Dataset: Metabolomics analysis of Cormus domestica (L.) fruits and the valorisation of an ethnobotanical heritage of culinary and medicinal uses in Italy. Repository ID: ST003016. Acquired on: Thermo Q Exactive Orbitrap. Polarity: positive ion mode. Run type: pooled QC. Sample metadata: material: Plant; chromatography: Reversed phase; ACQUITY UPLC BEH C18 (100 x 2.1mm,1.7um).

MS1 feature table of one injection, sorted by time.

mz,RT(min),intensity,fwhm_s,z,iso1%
281.1357,6.43,1.9e6,4,1,13
487.2144,6.43,1.7e6,6,1,24
433.2040,6.43,1.6e6,3,1,21
397.1829,6.43,1.2e6,12,1,19
207.0987,6.43,1.1e6,8,-,-
369.1880,6.44,1.9e6,13,1,20
329.2431,6.44,1.2e6,3,1,20
311.1463,6.45,3.2e6,4,-,-
293.1721,6.45,1.0e6,13,-,-
293.1357,6.46,3.2e6,6,1,16
323.1463,6.46,3.0e6,4,1,18
339.1412,6.46,2.3e6,5,1,18
249.1458,6.47,1.2e6,4,-,-
123.0803,6.48,9.1e6,4,1,8
518.8905,6.48,7.7e6,3,2,62
529.8814,6.48,6.6e6,3,2,65
399.1986,6.48,6.3e6,3,1,19
301.1620,6.48,4.0e6,4,1,15
211.0937,6.48,2.7e6,4,1,9
215.1639,6.48,2.1e6,3,-,-
181.1221,6.48,1.9e6,4,-,-
453.1727,6.48,1.6e6,3,1,20
609.2302,6.48,1.6e6,3,1,32
203.1275,6.48,1.0e6,4,-,-
249.1095,6.48,3.0e6,4,1,14
540.8724,6.48,2.9e6,3,2,65
441.1727,6.48,2.4e6,3,1,23
385.1830,6.48,1.3e6,13,1,19
346.2628,6.48,1.2e6,3,3,65
197.1142,6.48,1.2e6,3,-,-
387.1986,6.48,1.2e6,5,-,-
239.1613,6.48,1.1e6,9,-,-
464.3342,6.49,5.1e6,3,2,55
377.1804,6.49,1.8e6,3,-,-
297.1672,6.49,1.3e6,5,-,-
359.1697,6.49,1.1e6,3,-,-
453.3431,6.49,6.9e6,3,2,57
227.1275,6.49,4.8e6,4,1,15
395.1910,6.49,3.2e6,3,1,22
412.2173,6.49,1.4e6,3,-,-
157.1221,6.49,1.1e6,8,-,-
436.2173,6.49,1.1e6,3,-,-
145.0494,6.50,7.4e6,17,-,-
417.1727,6.50,6.5e6,3,1,20
153.1272,6.50,4.9e6,4,1,11
281.1722,6.50,1.8e6,5,1,19
353.1932,6.50,1.0e6,5,-,-
327.1412,6.51,1.9e6,4,1,15
283.1878,6.51,1.3e6,4,-,-
143.0336,6.51,1.1e6,4,-,-
143.0336,6.53,1.1e6,6,-,-
134.9963,6.54,5.4e6,17,-,-
129.0520,6.54,4.0e6,13,1,6
173.9847,6.54,2.9e6,9,-,-
265.0229,6.54,2.3e6,15,-,-
403.2299,6.54,1.2e6,3,-,-
115.0387,6.54,1.2e6,1,-,-
185.9745,6.54,1.0e6,92,-,-
267.1201,6.54,9.9e5,11,-,-
140.0680,6.55,1.1e6,13,-,-
401.2142,6.55,1.5e6,4,1,22
159.0803,6.56,2.3e6,3,1,15
241.2033,6.56,3.0e6,3,2,31
302.1961,6.56,1.2e6,4,-,-
346.2221,6.56,1.2e6,3,-,-
323.1463,6.57,6.8e6,3,1,16
318.1909,6.57,1.6e6,3,-,-
295.1515,6.57,4.7e6,3,1,15
307.1514,6.57,2.6e6,4,1,16
241.0679,6.57,1.6e6,16,-,-
381.1880,6.57,1.6e6,8,1,25
367.1724,6.57,1.0e6,14,-,-
576.4091,6.58,3.4e6,2,1,35
213.1456,6.58,2.7e6,2,-,-
247.1388,6.58,2.2e6,3,1,14
215.1126,6.58,1.9e6,3,-,-
355.1724,6.58,1.5e6,3,-,-
90.9765,6.58,1.4e6,15,-,-
267.1588,6.58,1.1e6,4,-,-
256.0548,6.58,1.0e6,3,-,-
255.0566,6.58,9.6e6,3,1,9
377.2208,6.58,8.9e6,2,1,18
263.1164,6.58,8.0e6,3,1,11
247.0625,6.58,5.8e6,3,1,11
259.0524,6.58,3.6e6,3,1,11
239.1765,6.58,3.3e6,2,2,22
254.0571,6.58,3.1e6,3,-,-
361.2431,6.58,2.2e6,3,1,29
401.1873,6.58,2.2e6,2,1,16
393.1932,6.58,2.1e6,2,1,26
83.0854,6.58,1.4e6,3,-,-
278.0809,6.58,1.3e6,3,-,-
346.1795,6.58,1.1e6,2,-,-
256.1430,6.58,1.0e6,2,-,-
249.1007,6.59,3.1e6,3,-,-
147.1377,6.59,2.4e6,3,-,-
293.2685,6.59,1.9e6,2,1,13
450.2706,6.60,1.3e6,2,-,-
145.0493,6.60,6.9e6,1,-,-
431.7827,6.60,1.6e6,3,2,36
